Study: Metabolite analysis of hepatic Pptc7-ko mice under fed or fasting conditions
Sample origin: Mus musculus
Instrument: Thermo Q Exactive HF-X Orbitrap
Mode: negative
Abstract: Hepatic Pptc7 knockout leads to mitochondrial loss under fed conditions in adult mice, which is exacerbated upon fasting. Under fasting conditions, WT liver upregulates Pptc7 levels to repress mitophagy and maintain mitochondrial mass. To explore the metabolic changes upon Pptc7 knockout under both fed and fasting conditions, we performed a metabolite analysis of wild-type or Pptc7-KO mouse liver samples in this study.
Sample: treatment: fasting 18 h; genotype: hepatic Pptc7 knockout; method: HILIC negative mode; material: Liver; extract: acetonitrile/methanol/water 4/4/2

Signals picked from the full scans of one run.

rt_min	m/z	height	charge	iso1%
1.23	129.0183	4.1e6	1	6
1.24	71.0128	1.1e6	-	-
1.24	85.0285	8.4e5	-	-
1.25	215.8372	1.2e6	-	-
1.29	436.8567	9.8e5	-	-
1.30	95.9335	1.8e6	-	-
1.30	111.9564	1.1e6	-	-
1.30	211.0211	8.2e5	-	-
1.31	85.0033	2.1e6	-	-
1.31	199.8900	1.4e6	-	-
1.31	119.9460	7.3e5	-	-
1.31	195.9349	2.0e6	-	-
1.31	208.8558	1.6e6	-	-
1.31	210.8536	1.2e6	-	-
1.31	293.9449	1.2e6	-	-
1.31	310.9560	9.3e5	-	-
1.31	372.8648	7.1e5	-	-
1.31	284.8449	6.8e5	-	-
1.34	95.9512	6.4e5	-	-
1.35	148.9057	1.4e6	-	-
1.35	208.9340	1.2e6	-	-
1.36	370.8684	4.2e6	-	-
1.36	235.9532	3.8e6	-	-
1.36	332.8838	1.7e6	-	-
1.36	315.9268	1.3e6	-	-
1.36	274.8799	8.5e5	-	-
1.37	99.0077	2.2e6	-	-
1.37	158.9382	1.5e6	-	-
1.37	494.8278	1.4e6	-	-
1.37	452.8172	8.0e5	-	-
1.37	594.7872	7.8e5	1	59
1.37	352.8575	7.7e5	-	-
1.37	376.8903	6.9e5	-	-
1.38	79.9562	1.3e6	-	-
1.38	594.2718	9.4e5	-	-
1.38	294.9420	7.3e5	-	-
1.39	194.0122	3.9e6	1	7
1.39	534.8202	6.3e5	-	-
1.41	232.9613	2.8e6	-	-
1.41	136.9903	2.2e6	-	-
1.41	79.9563	1.6e6	-	-
1.41	80.9641	1.4e6	-	-
1.41	294.0052	1.2e6	-	-
1.41	296.9796	1.5e6	-	-
1.41	211.8016	1.0e6	-	-
1.41	96.9590	7.1e5	-	-
1.43	312.8983	2.8e6	-	-
1.43	500.2951	1.6e6	-	-
1.43	142.9634	8.3e5	-	-
1.44	293.8908	3.7e6	-	-
1.44	294.8878	2.6e6	-	-
1.44	314.8732	2.0e6	-	-
1.44	371.8680	1.2e6	-	-
1.44	430.8352	8.8e5	-	-
1.44	396.8761	7.9e5	-	-
1.45	434.8609	5.8e6	1	27
1.45	234.9212	5.7e6	-	-
1.45	374.8942	4.4e6	1	22
1.45	311.9013	4.2e6	-	-
1.45	392.9050	1.7e6	-	-
1.45	254.9063	1.7e6	-	-
1.45	313.9307	1.3e6	-	-
1.45	175.0175	1.2e6	-	-
1.45	512.8383	1.1e6	-	-
1.45	572.8053	1.0e6	-	-
1.45	596.2888	9.7e5	-	-
1.45	516.8097	8.9e5	-	-
1.45	511.2559	8.3e5	-	-
1.45	157.0050	7.7e5	-	-
1.46	580.2926	1.2e6	-	-
1.46	447.1341	1.2e6	1	21
1.46	392.8506	1.2e6	1	30
1.47	173.0083	2.8e6	-	-
1.47	115.0390	1.4e6	-	-
1.47	131.0340	7.5e5	-	-
1.48	99.0077	2.5e6	-	-
1.48	142.9976	2.3e6	-	-
1.48	194.0486	1.7e6	-	-
1.51	287.0883	1.6e6	1	15
1.51	111.0077	1.1e6	-	-
1.51	263.0439	6.4e5	-	-
1.53	150.0221	1.4e6	-	-
1.53	177.0332	6.6e5	-	-
1.54	227.0669	5.6e6	-	-
1.54	85.0033	2.0e6	-	-
1.54	181.9944	6.3e5	-	-
1.54	279.9953	4.5e6	1	8
1.54	510.2528	2.2e6	-	-
1.54	217.8777	7.0e5	-	-
1.57	317.9019	8.4e5	-	-
1.57	221.8742	7.0e5	-	-
1.60	290.0629	5.7e6	1	9
1.60	316.9208	5.1e6	-	-
1.60	401.8985	4.9e6	-	-
1.60	212.9083	3.3e6	-	-
1.60	209.9485	2.6e6	1	13
1.60	486.8762	2.5e6	-	-
1.60	583.2671	2.4e6	1	27
1.60	417.8729	2.4e6	-	-
1.60	124.9830	1.9e6	-	-
